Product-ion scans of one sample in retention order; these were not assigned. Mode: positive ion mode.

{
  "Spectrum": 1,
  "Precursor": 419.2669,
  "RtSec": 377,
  "mz_values": [137.054, 146.981, 177.088, 215.180, 221.050, 315.227, 337.206, 357.242, 358.238, 417.261],
  "intensity_values": [1798, 1733, 1427, 1471, 1993, 1514, 2104, 6571, 1449, 10000]
}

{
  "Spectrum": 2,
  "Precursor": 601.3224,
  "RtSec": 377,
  "mz_values": [95.083, 98.984, 155.009, 173.020, 261.036, 267.273, 335.068, 341.304, 342.309],
  "intensity_values": [338, 507, 1963, 459, 630, 437, 307, 10000, 2095]
}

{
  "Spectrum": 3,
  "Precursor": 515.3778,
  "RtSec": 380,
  "mz_values": [136.038, 144.079, 145.089, 175.148, 184.076, 212.237, 236.091, 355.312, 512.337, 513.340],
  "intensity_values": [3904, 10000, 1387, 1681, 2394, 1981, 1609, 1556, 6294, 4492]
}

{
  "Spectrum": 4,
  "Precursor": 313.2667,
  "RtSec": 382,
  "mz_values": [91.053, 93.068, 95.083, 105.068, 107.083, 119.085, 121.100, 133.098, 135.116, 147.116],
  "intensity_values": [7319, 5635, 10000, 5737, 5430, 5918, 5869, 4260, 4976, 4307]
}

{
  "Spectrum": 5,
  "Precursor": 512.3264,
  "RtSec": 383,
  "mz_values": [135.115, 136.039, 149.131, 154.049, 177.127, 184.072, 236.091, 323.273, 341.286, 494.326],
  "intensity_values": [4839, 3435, 3843, 3584, 5659, 10000, 6636, 3655, 5527, 6699]
}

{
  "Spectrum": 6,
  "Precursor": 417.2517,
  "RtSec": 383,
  "mz_values": [121.100, 137.060, 163.074, 177.091, 315.228, 316.230, 339.230, 357.240, 370.307, 387.334],
  "intensity_values": [1808, 2625, 1951, 1721, 10000, 1670, 3443, 2698, 6131, 2064]
}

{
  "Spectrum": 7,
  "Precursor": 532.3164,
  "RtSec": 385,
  "mz_values": [121.103, 136.038, 242.118, 243.119, 260.129, 326.247, 354.242, 355.246, 372.253, 373.256],
  "intensity_values": [382, 419, 1298, 470, 476, 470, 3823, 1061, 10000, 2256]
}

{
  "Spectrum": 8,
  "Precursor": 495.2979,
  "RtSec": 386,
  "mz_values": [86.094, 95.086, 98.983, 124.998, 155.010, 173.022, 184.072, 229.051],
  "intensity_values": [326, 509, 3606, 419, 10000, 960, 1990, 1155]
}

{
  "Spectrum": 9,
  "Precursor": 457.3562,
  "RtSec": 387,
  "mz_values": [107.084, 137.092, 165.091, 175.143, 177.165, 189.161, 203.178, 221.189, 337.202, 439.364],
  "intensity_values": [5677, 8845, 10000, 7910, 6357, 5594, 4914, 7540, 6186, 8590]
}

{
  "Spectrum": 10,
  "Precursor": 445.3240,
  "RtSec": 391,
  "mz_values": [85.028, 119.084, 131.083, 149.097, 151.075, 152.078, 165.092, 191.103, 205.124, 277.258],
  "intensity_values": [567, 794, 602, 3459, 10000, 1578, 1963, 1711, 1254, 523]
}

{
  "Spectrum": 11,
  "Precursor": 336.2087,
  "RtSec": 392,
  "mz_values": [108.023, 108.044, 109.047, 110.058, 136.037, 136.118, 137.040, 165.128, 318.207, 319.185],
  "intensity_values": [481, 1254, 463, 486, 10000, 563, 468, 808, 1613, 586]
}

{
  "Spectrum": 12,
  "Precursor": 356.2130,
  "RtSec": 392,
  "mz_values": [103.054, 123.043, 131.048, 135.043, 136.047, 145.062, 161.060, 175.077, 185.056, 185.096],
  "intensity_values": [1007, 1077, 1327, 10000, 726, 834, 1110, 715, 1186, 877]
}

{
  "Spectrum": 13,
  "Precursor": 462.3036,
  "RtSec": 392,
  "mz_values": [165.087, 198.126, 210.127, 211.134, 266.190, 270.124, 278.189, 338.186, 339.190, 406.247],
  "intensity_values": [2515, 7554, 2979, 3440, 5752, 3977, 2864, 10000, 2737, 4419]
}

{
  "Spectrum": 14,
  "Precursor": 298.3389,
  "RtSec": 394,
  "mz_values": [95.080, 109.102, 119.075, 121.101, 137.096, 158.189, 184.199, 186.180, 186.219, 187.115],
  "intensity_values": [1252, 2310, 1112, 1363, 1099, 10000, 2114, 1238, 7943, 1265]
}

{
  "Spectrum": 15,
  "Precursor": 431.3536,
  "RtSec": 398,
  "mz_values": [148.113, 161.132, 192.104, 255.212, 273.222, 368.330, 370.343, 414.335, 415.330, 431.360],
  "intensity_values": [3474, 3149, 3833, 3628, 6436, 3052, 10000, 7642, 3096, 2487]
}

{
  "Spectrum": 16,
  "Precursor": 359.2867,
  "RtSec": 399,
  "mz_values": [93.069, 95.083, 107.084, 109.099, 121.100, 133.100, 135.115, 147.116, 149.131, 163.147],
  "intensity_values": [2644, 4102, 5190, 4128, 5532, 3054, 10000, 3137, 7456, 3267]
}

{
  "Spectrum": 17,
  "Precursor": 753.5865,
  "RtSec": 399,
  "mz_values": [149.131, 163.147, 177.163, 195.137, 249.185, 263.200, 323.273, 341.283, 359.294, 360.297],
  "intensity_values": [1202, 892, 931, 1190, 1033, 875, 1242, 1665, 10000, 2605]
}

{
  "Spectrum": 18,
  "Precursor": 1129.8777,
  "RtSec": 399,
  "mz_values": [195.136, 209.153, 249.184, 263.200, 323.272, 341.283, 342.287, 359.294, 360.297],
  "intensity_values": [361, 318, 356, 300, 458, 1434, 345, 10000, 2372]
}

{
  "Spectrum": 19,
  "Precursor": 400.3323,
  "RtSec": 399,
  "mz_values": [95.085, 107.085, 109.100, 121.100, 135.116, 149.131, 163.147, 189.162, 323.272, 359.292],
  "intensity_values": [3867, 3733, 4187, 4438, 10000, 8901, 4058, 3481, 6270, 5767]
}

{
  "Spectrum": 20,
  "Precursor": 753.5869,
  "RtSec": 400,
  "mz_values": [135.115, 149.131, 163.147, 195.137, 249.184, 263.200, 323.272, 341.283, 359.293, 360.297],
  "intensity_values": [855, 1223, 1018, 1265, 955, 850, 1252, 1766, 10000, 2588]
}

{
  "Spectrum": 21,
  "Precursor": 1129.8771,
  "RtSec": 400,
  "mz_values": [195.137, 209.153, 249.184, 263.200, 323.272, 341.283, 342.287, 359.294, 360.297, 361.300],
  "intensity_values": [361, 302, 316, 304, 527, 1365, 357, 10000, 2495, 309]
}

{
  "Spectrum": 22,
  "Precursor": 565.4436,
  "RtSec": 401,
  "mz_values": [121.100, 135.115, 149.132, 163.147, 165.091, 195.137, 249.184, 323.275, 359.295, 360.299],
  "intensity_values": [1498, 2081, 3079, 1852, 1453, 2996, 2163, 2012, 10000, 2109]
}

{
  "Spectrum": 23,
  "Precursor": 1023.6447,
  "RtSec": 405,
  "mz_values": [323.273, 341.282, 342.287, 494.325, 495.329, 496.335, 512.337, 513.339],
  "intensity_values": [582, 1360, 396, 10000, 2849, 538, 5352, 1793]
}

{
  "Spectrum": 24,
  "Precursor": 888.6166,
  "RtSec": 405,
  "mz_values": [184.076, 236.092, 323.270, 341.286, 342.287, 494.326, 495.330, 496.326, 512.334, 513.338],
  "intensity_values": [706, 764, 951, 3716, 653, 10000, 3704, 736, 3318, 659]
}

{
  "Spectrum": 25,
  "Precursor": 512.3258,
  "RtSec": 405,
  "mz_values": [135.115, 136.038, 149.131, 154.049, 177.127, 236.091, 323.272, 341.283, 494.324, 495.328],
  "intensity_values": [3521, 2170, 2896, 2878, 4312, 4712, 4675, 5229, 10000, 3179]
}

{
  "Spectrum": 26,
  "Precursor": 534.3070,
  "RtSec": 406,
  "mz_values": [104.103, 109.097, 124.998, 159.118, 184.073, 353.199, 371.246, 506.291, 516.308, 532.266],
  "intensity_values": [2500, 1386, 1197, 1134, 10000, 1512, 1344, 1301, 3496, 1659]
}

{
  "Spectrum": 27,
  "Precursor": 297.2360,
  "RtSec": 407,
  "mz_values": [91.052, 93.068, 95.084, 105.069, 119.085, 121.098, 131.085, 145.101, 147.116, 163.110],
  "intensity_values": [1895, 2173, 2771, 3540, 4580, 1912, 2058, 1841, 10000, 2145]
}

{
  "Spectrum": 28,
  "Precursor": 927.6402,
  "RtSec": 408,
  "mz_values": [269.108, 335.187, 336.192, 353.199, 354.202, 371.209, 376.218, 631.424, 632.428, 633.434],
  "intensity_values": [381, 2296, 470, 10000, 1860, 1013, 385, 6899, 2615, 476]
}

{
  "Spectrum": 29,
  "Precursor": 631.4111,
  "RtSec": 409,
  "mz_values": [253.111, 269.104, 271.121, 319.224, 335.187, 336.191, 353.199, 354.203, 355.200, 371.210],
  "intensity_values": [1132, 795, 1467, 540, 3416, 546, 10000, 1654, 385, 1134]
}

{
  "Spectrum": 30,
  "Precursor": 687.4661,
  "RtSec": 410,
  "mz_values": [319.223, 320.229, 331.224, 391.244, 392.249],
  "intensity_values": [5054, 985, 609, 10000, 2000]
}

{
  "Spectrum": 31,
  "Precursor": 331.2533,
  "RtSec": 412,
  "mz_values": [91.051, 117.067, 119.084, 120.089, 149.136, 161.129, 171.083, 212.237, 233.224, 331.258],
  "intensity_values": [1018, 846, 10000, 1418, 684, 734, 663, 1211, 674, 1013]
}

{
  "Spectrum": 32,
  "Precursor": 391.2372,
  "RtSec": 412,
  "mz_values": [108.045, 185.131, 203.148, 225.043, 331.222, 347.216, 351.161, 374.303, 375.311, 391.242],
  "intensity_values": [691, 286, 292, 719, 2339, 447, 309, 626, 289, 10000]
}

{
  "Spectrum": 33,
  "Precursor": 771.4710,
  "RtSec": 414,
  "mz_values": [209.080, 391.242, 393.261, 401.214, 403.239, 433.257, 576.401, 596.617, 605.395, 623.421],
  "intensity_values": [5207, 10000, 5414, 5101, 4846, 5256, 4639, 4485, 4639, 6494]
}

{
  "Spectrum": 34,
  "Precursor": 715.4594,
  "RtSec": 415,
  "mz_values": [109.114, 125.020, 339.229, 345.243, 347.216, 357.232, 391.244, 392.249, 393.254, 713.378],
  "intensity_values": [630, 618, 764, 1089, 5015, 892, 10000, 2561, 764, 1720]
}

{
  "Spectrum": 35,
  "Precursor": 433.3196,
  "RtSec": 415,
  "mz_values": [145.100, 147.114, 159.116, 161.131, 173.129, 255.210, 256.214, 273.221, 274.223, 415.322],
  "intensity_values": [529, 1414, 798, 2009, 939, 10000, 2749, 8154, 1185, 715]
}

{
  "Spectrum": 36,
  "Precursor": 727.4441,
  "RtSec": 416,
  "mz_values": [184.071, 295.109, 353.149, 369.181, 391.244, 392.250, 405.188, 413.231, 429.314, 708.440],
  "intensity_values": [6628, 5635, 5940, 6744, 10000, 4331, 3794, 5635, 4445, 3794]
}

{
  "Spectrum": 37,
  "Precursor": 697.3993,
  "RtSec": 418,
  "mz_values": [357.239, 359.255, 361.269, 362.273, 639.415, 640.399],
  "intensity_values": [405, 463, 10000, 1710, 741, 431]
}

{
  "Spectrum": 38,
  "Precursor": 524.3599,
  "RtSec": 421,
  "mz_values": [104.105, 124.999, 184.072, 185.076, 341.304, 506.359],
  "intensity_values": [1637, 501, 10000, 537, 349, 337]
}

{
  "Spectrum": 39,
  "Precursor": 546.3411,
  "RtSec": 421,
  "mz_values": [86.094, 104.106, 146.981, 176.991, 341.303, 342.308, 487.279, 488.280, 506.358],
  "intensity_values": [318, 3865, 2346, 385, 2219, 566, 10000, 2625, 335]
}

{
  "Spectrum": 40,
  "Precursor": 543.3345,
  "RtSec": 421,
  "mz_values": [104.105, 146.981, 184.073, 216.976, 240.097, 341.302, 487.277, 488.278, 506.297, 506.357],
  "intensity_values": [6099, 2279, 1088, 546, 639, 2886, 10000, 782, 513, 1353]
}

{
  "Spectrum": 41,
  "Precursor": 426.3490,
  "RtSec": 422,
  "mz_values": [85.026, 135.116, 144.101, 255.155, 265.250, 283.191, 324.325, 325.327, 367.283, 426.355],
  "intensity_values": [6133, 581, 1169, 767, 1049, 925, 2754, 637, 558, 10000]
}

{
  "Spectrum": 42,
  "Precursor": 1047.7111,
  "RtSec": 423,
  "mz_values": [104.107, 184.073, 506.362, 507.367, 524.371, 525.372, 526.373, 546.355],
  "intensity_values": [977, 2988, 518, 416, 10000, 2512, 655, 446]
}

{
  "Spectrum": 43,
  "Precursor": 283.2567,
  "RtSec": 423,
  "mz_values": [91.053, 93.067, 95.083, 97.062, 97.099, 107.084, 109.101, 121.100, 135.115, 149.131],
  "intensity_values": [3257, 6167, 8076, 4868, 2944, 10000, 3743, 7808, 7358, 4546]
}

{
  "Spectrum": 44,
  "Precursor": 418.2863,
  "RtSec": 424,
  "mz_values": [108.043, 136.038, 152.034, 154.049, 180.029, 204.064, 218.081, 232.097, 246.111, 400.280],
  "intensity_values": [1362, 10000, 4321, 2410, 1531, 1531, 1855, 1398, 1444, 1242]
}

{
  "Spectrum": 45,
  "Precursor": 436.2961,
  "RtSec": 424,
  "mz_values": [136.038, 152.033, 154.048, 180.028, 218.080, 232.096, 250.107, 400.283, 418.294, 419.298],
  "intensity_values": [10000, 4102, 3215, 1497, 1913, 1641, 1772, 2559, 8403, 2025]
}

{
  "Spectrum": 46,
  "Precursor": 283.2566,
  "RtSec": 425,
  "mz_values": [93.068, 95.083, 97.063, 97.099, 107.083, 109.100, 111.079, 121.100, 135.115, 149.131],
  "intensity_values": [7202, 6675, 4832, 2781, 10000, 4849, 3904, 7729, 7959, 5835]
}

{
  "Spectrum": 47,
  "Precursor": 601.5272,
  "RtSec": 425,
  "mz_values": [135.115, 139.110, 149.131, 153.126, 163.147, 181.158, 247.241, 265.252, 266.255, 283.262],
  "intensity_values": [1693, 1533, 1855, 1561, 1611, 1517, 7368, 10000, 1989, 6729]
}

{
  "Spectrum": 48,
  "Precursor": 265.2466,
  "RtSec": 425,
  "mz_values": [91.054, 93.069, 95.083, 97.098, 107.083, 109.100, 121.100, 135.115, 149.132, 247.241],
  "intensity_values": [3005, 8311, 9712, 3469, 6655, 5713, 10000, 6001, 5488, 3550]
}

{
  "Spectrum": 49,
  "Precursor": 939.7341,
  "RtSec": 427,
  "mz_values": [339.220, 357.230, 358.234, 375.241, 639.486, 640.489, 641.492],
  "intensity_values": [1593, 4309, 817, 978, 10000, 3738, 763]
}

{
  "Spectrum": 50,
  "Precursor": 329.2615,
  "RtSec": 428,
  "mz_values": [79.052, 81.068, 91.052, 93.069, 95.084, 107.084, 109.099, 121.099, 135.115, 149.131],
  "intensity_values": [971, 1324, 1232, 2235, 10000, 1951, 6162, 2489, 2413, 920]
}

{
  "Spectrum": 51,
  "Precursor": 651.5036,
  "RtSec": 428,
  "mz_values": [323.255, 351.250, 352.253],
  "intensity_values": [1140, 10000, 1949]
}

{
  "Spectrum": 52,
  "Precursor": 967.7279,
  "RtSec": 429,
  "mz_values": [339.220, 357.230, 358.233, 375.241, 639.486, 640.489, 667.482, 668.485, 669.486],
  "intensity_values": [1636, 4888, 870, 1152, 3162, 1099, 10000, 3557, 761]
}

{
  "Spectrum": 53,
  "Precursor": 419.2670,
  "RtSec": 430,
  "mz_values": [109.101, 136.038, 137.059, 138.063, 165.091, 177.087, 189.090, 317.244, 339.218, 359.255],
  "intensity_values": [2018, 2097, 10000, 2097, 4972, 2295, 1860, 5472, 3574, 4272]
}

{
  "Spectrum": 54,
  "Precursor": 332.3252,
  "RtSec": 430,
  "mz_values": [91.052, 92.055, 95.084, 98.974, 107.084, 110.104, 119.082, 212.233, 240.268, 241.273],
  "intensity_values": [4797, 810, 664, 521, 633, 462, 788, 639, 10000, 1604]
}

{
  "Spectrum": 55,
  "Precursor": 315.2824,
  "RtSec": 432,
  "mz_values": [91.053, 93.069, 95.084, 107.084, 109.100, 121.099, 123.116, 135.117, 149.129, 163.143],
  "intensity_values": [1885, 3257, 10000, 3384, 5513, 6519, 1669, 5425, 1036, 969]
}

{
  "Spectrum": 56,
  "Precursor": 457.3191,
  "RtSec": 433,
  "mz_values": [149.094, 151.011, 159.037, 161.131, 165.089, 175.144, 271.210, 295.191, 321.275, 455.331],
  "intensity_values": [2396, 1619, 2048, 1673, 9178, 2342, 1714, 3467, 10000, 4324]
}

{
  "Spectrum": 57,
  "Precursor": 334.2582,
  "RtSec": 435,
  "mz_values": [91.051, 95.085, 98.973, 135.120, 212.232, 240.268, 241.273, 253.147, 295.196, 332.332],
  "intensity_values": [3157, 607, 1328, 717, 721, 10000, 2358, 853, 2678, 5659]
}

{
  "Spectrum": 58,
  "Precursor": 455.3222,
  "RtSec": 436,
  "mz_values": [107.085, 109.095, 115.034, 145.098, 149.100, 187.148, 271.207, 295.191, 325.162, 363.284],
  "intensity_values": [3161, 3161, 10000, 3542, 7004, 4005, 4144, 4497, 2943, 4960]
}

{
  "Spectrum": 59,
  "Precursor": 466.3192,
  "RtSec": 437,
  "mz_values": [98.983, 155.009, 294.314, 295.317, 312.323, 313.327, 448.320, 463.300, 464.303, 466.316],
  "intensity_values": [413, 468, 10000, 2035, 2054, 363, 419, 1082, 712, 512]
}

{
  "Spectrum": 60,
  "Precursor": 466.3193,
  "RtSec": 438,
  "mz_values": [155.008, 165.091, 294.314, 295.317, 312.324, 313.325, 392.291],
  "intensity_values": [553, 502, 10000, 2190, 2347, 610, 457]
}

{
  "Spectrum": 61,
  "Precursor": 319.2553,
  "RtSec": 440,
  "mz_values": [91.054, 95.048, 95.084, 105.069, 109.062, 113.035, 113.058, 114.062, 133.100, 143.083],
  "intensity_values": [1492, 2229, 1208, 1350, 1770, 950, 10000, 1085, 1395, 1602]
}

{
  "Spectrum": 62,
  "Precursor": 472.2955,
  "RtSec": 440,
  "mz_values": [134.059, 153.043, 160.039, 178.049, 196.059, 197.063, 220.061, 316.297, 354.245, 372.251],
  "intensity_values": [540, 555, 1526, 5112, 10000, 1494, 641, 611, 514, 1006]
}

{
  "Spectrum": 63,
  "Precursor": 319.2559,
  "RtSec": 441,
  "mz_values": [91.051, 95.047, 105.068, 113.058, 119.082, 131.083, 133.101, 143.084, 145.100, 165.089],
  "intensity_values": [909, 4109, 833, 10000, 753, 719, 667, 659, 1115, 725]
}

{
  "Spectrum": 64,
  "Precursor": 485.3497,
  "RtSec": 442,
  "mz_values": [125.049, 144.082, 145.084, 184.076, 186.060, 188.075, 203.127, 321.276, 322.281, 483.347],
  "intensity_values": [459, 1838, 1048, 483, 542, 878, 556, 10000, 3212, 864]
}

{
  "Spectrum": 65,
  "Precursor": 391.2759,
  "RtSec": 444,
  "mz_values": [109.062, 137.058, 137.094, 138.064, 151.075, 163.075, 165.090, 177.090, 178.094, 191.106],
  "intensity_values": [496, 10000, 396, 739, 544, 1103, 3416, 6587, 891, 2864]
}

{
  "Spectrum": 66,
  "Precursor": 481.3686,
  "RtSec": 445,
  "mz_values": [144.079, 145.084, 156.080, 165.089, 174.089, 186.089, 203.117, 204.123, 350.303],
  "intensity_values": [10000, 1182, 825, 645, 673, 434, 1086, 308, 761]
}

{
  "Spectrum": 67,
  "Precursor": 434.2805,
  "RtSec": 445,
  "mz_values": [95.086, 109.099, 123.115, 136.038, 137.040, 141.125, 154.048, 199.109, 245.223, 253.255],
  "intensity_values": [1017, 919, 1038, 10000, 1747, 1368, 3779, 1368, 858, 825]
}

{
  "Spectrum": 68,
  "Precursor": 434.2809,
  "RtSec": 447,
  "mz_values": [108.043, 123.115, 136.038, 137.040, 141.126, 154.048, 245.224, 253.251, 276.159, 416.280],
  "intensity_values": [794, 681, 10000, 927, 1442, 3064, 609, 652, 583, 536]
}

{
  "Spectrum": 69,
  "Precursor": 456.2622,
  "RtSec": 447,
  "mz_values": [97.065, 132.042, 136.037, 149.099, 157.013, 165.091, 426.234, 438.261, 439.266, 440.268],
  "intensity_values": [355, 460, 377, 390, 538, 630, 381, 10000, 2500, 727]
}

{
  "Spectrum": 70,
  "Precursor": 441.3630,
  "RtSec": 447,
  "mz_values": [107.083, 121.101, 135.114, 145.101, 149.128, 161.131, 165.089, 201.161, 203.177, 215.179],
  "intensity_values": [3269, 3152, 2208, 2056, 2118, 3174, 10000, 3003, 2756, 2112]
}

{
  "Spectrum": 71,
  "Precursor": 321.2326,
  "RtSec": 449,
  "mz_values": [91.051, 105.069, 113.058, 119.084, 121.099, 131.083, 133.099, 145.100, 147.116, 173.132],
  "intensity_values": [2837, 4363, 10000, 4084, 4604, 5718, 3413, 5308, 3523, 2976]
}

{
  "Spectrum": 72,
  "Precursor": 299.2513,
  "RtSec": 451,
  "mz_values": [81.068, 95.084, 105.069, 107.084, 109.100, 119.082, 123.114, 133.099, 141.125, 147.116],
  "intensity_values": [5591, 10000, 4011, 5630, 9253, 2979, 9473, 5298, 6138, 3193]
}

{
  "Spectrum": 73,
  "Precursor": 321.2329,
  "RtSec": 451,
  "mz_values": [91.052, 93.070, 95.047, 113.059, 121.100, 131.084, 133.100, 145.098, 147.117, 321.236],
  "intensity_values": [2141, 1892, 2043, 2822, 1492, 2017, 1757, 2952, 1897, 10000]
}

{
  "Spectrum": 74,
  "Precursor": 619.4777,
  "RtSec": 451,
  "mz_values": [321.238, 322.242, 540.005],
  "intensity_values": [10000, 1978, 365]
}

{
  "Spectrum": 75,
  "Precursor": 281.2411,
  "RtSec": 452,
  "mz_values": [81.067, 91.052, 95.083, 105.067, 107.083, 109.099, 119.083, 123.114, 133.099, 147.114],
  "intensity_values": [4841, 3726, 10000, 5337, 4861, 8530, 3962, 3130, 3894, 2399]
}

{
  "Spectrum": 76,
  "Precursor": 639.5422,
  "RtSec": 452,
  "mz_values": [109.099, 141.125, 245.225, 253.251, 263.235, 281.246, 299.256, 300.260, 323.294, 343.220],
  "intensity_values": [1351, 4004, 2268, 2947, 2133, 3416, 10000, 1989, 2114, 1594]
}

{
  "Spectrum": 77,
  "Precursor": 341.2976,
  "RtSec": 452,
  "mz_values": [91.052, 93.068, 95.084, 105.069, 107.084, 109.100, 121.100, 135.115, 147.113, 337.204],
  "intensity_values": [4563, 5244, 10000, 5522, 5981, 5127, 7104, 6377, 4624, 4883]
}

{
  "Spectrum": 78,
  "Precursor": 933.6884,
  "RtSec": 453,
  "mz_values": [337.205, 355.215, 356.219, 360.278, 373.225, 421.313, 635.454, 636.454, 637.447],
  "intensity_values": [544, 4707, 867, 498, 1227, 527, 10000, 3640, 746]
}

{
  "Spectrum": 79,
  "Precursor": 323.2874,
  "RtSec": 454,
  "mz_values": [91.052, 93.068, 95.084, 105.069, 107.084, 109.099, 121.098, 133.099, 135.115, 147.115],
  "intensity_values": [3958, 5669, 10000, 4827, 4978, 8545, 7100, 4988, 6260, 4529]
}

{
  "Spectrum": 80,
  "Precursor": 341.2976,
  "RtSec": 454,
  "mz_values": [91.052, 93.068, 95.084, 105.068, 107.083, 109.099, 121.099, 133.099, 135.115, 147.115],
  "intensity_values": [5171, 6616, 10000, 5884, 8594, 7822, 9888, 5190, 8286, 4373]
}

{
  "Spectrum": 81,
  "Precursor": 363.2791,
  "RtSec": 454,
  "mz_values": [98.975, 107.083, 134.998, 169.119, 172.115, 178.122, 190.129, 304.198, 321.208, 322.212],
  "intensity_values": [8416, 3876, 2912, 5206, 2935, 3321, 7348, 5247, 10000, 8201]
}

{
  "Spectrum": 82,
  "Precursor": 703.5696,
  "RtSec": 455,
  "mz_values": [190.128, 360.277, 360.778, 363.285, 364.289],
  "intensity_values": [345, 1053, 592, 10000, 2189]
}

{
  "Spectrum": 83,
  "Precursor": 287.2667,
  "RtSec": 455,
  "mz_values": [91.052, 93.067, 95.083, 105.068, 107.083, 119.083, 121.099, 133.098, 135.116, 147.116],
  "intensity_values": [7622, 5000, 5840, 9033, 6846, 8394, 8989, 10000, 8125, 6655]
}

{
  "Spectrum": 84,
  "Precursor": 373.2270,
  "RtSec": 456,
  "mz_values": [87.045, 109.101, 113.058, 125.015, 131.080, 135.118, 139.075, 165.093, 185.085, 189.168],
  "intensity_values": [2727, 3920, 10000, 4013, 3104, 2947, 3040, 2697, 2915, 3165]
}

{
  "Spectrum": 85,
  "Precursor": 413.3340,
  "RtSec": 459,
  "mz_values": [98.973, 151.071, 177.089, 178.093, 189.089, 191.104, 203.105, 217.121, 321.205, 355.212],
  "intensity_values": [1022, 4348, 10000, 1841, 2018, 2495, 1984, 947, 1029, 1752]
}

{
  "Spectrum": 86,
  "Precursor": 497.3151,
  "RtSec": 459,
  "mz_values": [98.982, 133.099, 155.008, 156.015, 173.018, 184.074, 229.050, 355.212, 373.215, 379.250],
  "intensity_values": [4011, 426, 10000, 508, 883, 1383, 531, 1566, 488, 434]
}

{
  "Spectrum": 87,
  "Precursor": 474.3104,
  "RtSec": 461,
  "mz_values": [134.058, 153.043, 160.038, 178.049, 179.051, 196.059, 197.060, 337.203],
  "intensity_values": [776, 489, 1260, 5200, 499, 10000, 1022, 319]
}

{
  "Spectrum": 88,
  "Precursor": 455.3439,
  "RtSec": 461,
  "mz_values": [173.128, 175.147, 177.166, 178.049, 189.164, 191.177, 201.162, 235.168, 437.336, 455.349],
  "intensity_values": [1050, 1071, 1142, 925, 1742, 2311, 1417, 1158, 1272, 10000]
}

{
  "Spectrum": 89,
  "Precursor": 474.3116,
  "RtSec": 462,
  "mz_values": [132.043, 134.058, 153.040, 160.038, 178.048, 179.051, 196.059, 197.063],
  "intensity_values": [533, 673, 431, 1738, 5815, 643, 10000, 1024]
}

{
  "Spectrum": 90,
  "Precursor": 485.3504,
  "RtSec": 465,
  "mz_values": [187.075, 201.122, 295.194, 316.304, 317.300, 321.276, 322.278, 323.279, 482.366, 483.340],
  "intensity_values": [502, 389, 367, 997, 913, 10000, 2399, 631, 379, 492]
}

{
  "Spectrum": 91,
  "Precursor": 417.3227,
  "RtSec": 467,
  "mz_values": [107.084, 137.058, 138.062, 149.096, 165.089, 177.089, 191.105, 229.188, 231.095, 355.208],
  "intensity_values": [713, 10000, 1506, 983, 1063, 1537, 971, 676, 731, 903]
}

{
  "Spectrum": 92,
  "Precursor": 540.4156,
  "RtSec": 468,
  "mz_values": [102.089, 123.113, 184.070, 197.083, 283.261, 284.184, 340.320, 341.322, 540.422],
  "intensity_values": [1091, 626, 2120, 356, 3594, 327, 10000, 2146, 1584]
}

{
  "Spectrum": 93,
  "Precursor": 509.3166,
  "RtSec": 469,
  "mz_values": [165.089, 166.093, 184.069, 205.100, 205.122, 206.127, 245.046, 246.048, 285.079, 286.080],
  "intensity_values": [6968, 1758, 1416, 991, 5942, 961, 10000, 971, 4250, 1436]
}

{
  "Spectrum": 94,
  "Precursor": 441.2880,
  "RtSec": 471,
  "mz_values": [98.975, 107.081, 116.984, 149.094, 149.131, 175.151, 205.158, 293.172, 335.189, 422.308],
  "intensity_values": [10000, 3384, 3948, 2105, 2143, 1992, 2049, 3439, 4868, 2161]
}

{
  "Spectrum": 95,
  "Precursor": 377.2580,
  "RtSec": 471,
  "mz_values": [98.974, 116.987, 119.090, 135.111, 145.079, 177.010, 251.099, 283.161, 375.220],
  "intensity_values": [10000, 3581, 2186, 2487, 2513, 2104, 2404, 2186, 2651]
}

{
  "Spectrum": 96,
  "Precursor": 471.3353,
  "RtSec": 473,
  "mz_values": [100.068, 160.037, 173.051, 178.052, 196.059, 213.086, 321.277, 322.279, 356.333, 469.328],
  "intensity_values": [1138, 1981, 2077, 2029, 4678, 1400, 10000, 3103, 1258, 1711]
}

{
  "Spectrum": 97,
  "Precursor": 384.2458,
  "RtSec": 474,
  "mz_values": [105.070, 116.985, 131.046, 133.061, 135.042, 136.044, 175.075, 183.057, 283.171, 368.333],
  "intensity_values": [728, 690, 1556, 652, 10000, 740, 1255, 665, 1004, 640]
}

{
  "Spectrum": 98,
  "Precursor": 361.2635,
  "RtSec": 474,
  "mz_values": [95.083, 98.973, 107.085, 109.101, 116.986, 121.099, 189.118, 198.128, 205.196, 335.232],
  "intensity_values": [3145, 10000, 1714, 1933, 4165, 1560, 2165, 2050, 1637, 2075]
}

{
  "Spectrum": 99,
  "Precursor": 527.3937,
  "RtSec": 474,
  "mz_values": [98.974, 189.120, 198.126, 232.060, 335.223, 358.263, 358.762, 359.266, 377.233, 378.238],
  "intensity_values": [2202, 10000, 5664, 607, 687, 4727, 1750, 503, 3398, 1047]
}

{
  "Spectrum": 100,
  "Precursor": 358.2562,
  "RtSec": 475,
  "mz_values": [95.082, 98.973, 109.100, 116.984, 135.115, 159.111, 189.120, 198.125, 321.277, 335.221],
  "intensity_values": [1803, 10000, 1366, 2227, 1163, 1191, 4033, 3147, 1102, 1227]
}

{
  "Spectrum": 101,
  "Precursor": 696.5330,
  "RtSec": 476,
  "mz_values": [189.120, 198.126, 358.262, 358.764, 359.265, 361.269, 362.273, 377.234],
  "intensity_values": [2131, 2905, 10000, 4375, 1094, 9263, 715, 812]
}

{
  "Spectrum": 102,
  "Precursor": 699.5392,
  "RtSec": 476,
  "mz_values": [189.121, 198.126, 358.262, 358.764, 359.264, 361.270, 362.273, 377.236],
  "intensity_values": [903, 1088, 2981, 1680, 585, 10000, 2236, 314]
}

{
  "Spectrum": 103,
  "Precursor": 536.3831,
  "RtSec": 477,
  "mz_values": [98.973, 109.099, 189.120, 198.126, 241.037, 321.276, 358.264, 377.234, 393.208, 395.207],
  "intensity_values": [3740, 1520, 10000, 4255, 1591, 2903, 2053, 3286, 2839, 3352]
}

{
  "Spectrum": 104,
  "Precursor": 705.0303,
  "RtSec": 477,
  "mz_values": [189.121, 198.126, 321.278, 358.262, 358.764, 361.269, 367.279, 377.236, 393.206, 395.208],
  "intensity_values": [3625, 3381, 3088, 10000, 3862, 2369, 3816, 2440, 2754, 2472]
}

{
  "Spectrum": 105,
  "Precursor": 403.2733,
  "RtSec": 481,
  "mz_values": [115.959, 117.959, 150.068, 151.074, 152.076, 177.088, 188.109, 191.104, 228.141, 386.279],
  "intensity_values": [715, 655, 688, 10000, 1436, 639, 557, 2793, 658, 601]
}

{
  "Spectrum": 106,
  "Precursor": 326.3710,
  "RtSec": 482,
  "mz_values": [108.089, 184.202, 186.221, 187.219, 193.093, 233.899, 261.282, 310.306, 326.375],
  "intensity_values": [502, 734, 3921, 810, 346, 430, 346, 293, 10000]
}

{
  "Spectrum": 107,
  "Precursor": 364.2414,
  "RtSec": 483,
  "mz_values": [108.042, 110.059, 119.086, 133.101, 136.038, 137.040, 154.045, 187.144, 346.239, 364.246],
  "intensity_values": [2671, 840, 912, 925, 10000, 1373, 1225, 1115, 1631, 2264]
}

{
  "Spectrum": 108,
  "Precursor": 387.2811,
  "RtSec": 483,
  "mz_values": [151.072, 163.111, 175.109, 176.084, 177.091, 188.130, 189.123, 191.106, 192.111, 205.120],
  "intensity_values": [3093, 877, 1696, 1339, 2239, 654, 856, 10000, 1414, 1488]
}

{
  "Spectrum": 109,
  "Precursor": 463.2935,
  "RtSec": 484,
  "mz_values": [149.093, 151.074, 164.082, 165.090, 166.091, 181.052, 189.004, 203.021, 205.120, 403.278],
  "intensity_values": [787, 467, 602, 10000, 1372, 379, 561, 647, 713, 1088]
}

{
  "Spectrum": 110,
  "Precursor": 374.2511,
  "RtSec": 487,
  "mz_values": [95.086, 107.080, 109.101, 131.001, 149.010, 167.024, 319.192, 320.201, 337.204, 338.204],
  "intensity_values": [640, 791, 692, 1301, 1960, 992, 3118, 514, 10000, 1781]
}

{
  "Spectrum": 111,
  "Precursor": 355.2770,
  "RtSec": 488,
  "mz_values": [93.068, 95.084, 109.100, 119.084, 121.100, 133.098, 147.115, 161.132, 245.227, 263.235],
  "intensity_values": [4373, 10000, 9829, 4319, 5659, 5947, 5015, 4937, 6108, 8608]
}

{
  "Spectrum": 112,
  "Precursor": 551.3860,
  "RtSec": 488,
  "mz_values": [130.999, 149.008, 167.022, 197.119, 263.235, 319.194, 337.203, 338.207, 374.253, 374.759],
  "intensity_values": [1735, 1521, 1310, 2798, 1115, 3352, 10000, 1750, 1428, 897]
}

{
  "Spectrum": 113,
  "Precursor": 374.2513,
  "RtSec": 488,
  "mz_values": [95.084, 130.999, 149.012, 167.024, 175.149, 263.237, 319.192, 320.195, 337.205, 338.208],
  "intensity_values": [1210, 1229, 1737, 651, 510, 608, 3586, 938, 10000, 1981]
}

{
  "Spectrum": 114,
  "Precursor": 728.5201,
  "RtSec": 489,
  "mz_values": [197.118, 243.143, 319.193, 337.204, 337.272, 374.257, 374.759, 375.255, 377.264, 378.268],
  "intensity_values": [1381, 713, 544, 1642, 434, 6060, 3196, 1490, 10000, 988]
}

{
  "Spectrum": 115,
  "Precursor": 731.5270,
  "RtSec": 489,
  "mz_values": [197.118, 319.195, 337.204, 374.257, 374.759, 375.252, 377.265, 378.269],
  "intensity_values": [470, 309, 914, 1571, 712, 668, 10000, 2395]
}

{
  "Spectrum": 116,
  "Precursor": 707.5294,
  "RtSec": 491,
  "mz_values": [184.073, 353.266, 354.269, 375.250, 376.249, 377.262, 378.270],
  "intensity_values": [436, 2717, 539, 10000, 2415, 3159, 919]
}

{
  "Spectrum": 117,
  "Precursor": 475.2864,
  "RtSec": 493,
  "mz_values": [105.067, 147.120, 251.046, 252.051, 307.110, 308.111, 309.114, 363.171, 364.169, 419.237],
  "intensity_values": [511, 727, 8979, 1277, 10000, 1346, 563, 5298, 796, 681]
}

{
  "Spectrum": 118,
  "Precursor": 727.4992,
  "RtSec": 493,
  "mz_values": [375.249, 376.252, 377.264],
  "intensity_values": [10000, 1870, 1329]
}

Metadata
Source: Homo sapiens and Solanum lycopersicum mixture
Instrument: maXis
Material: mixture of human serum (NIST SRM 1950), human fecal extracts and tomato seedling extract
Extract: 70/30 methanol/water, SPE Oasis HLB
Serum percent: 50
Project: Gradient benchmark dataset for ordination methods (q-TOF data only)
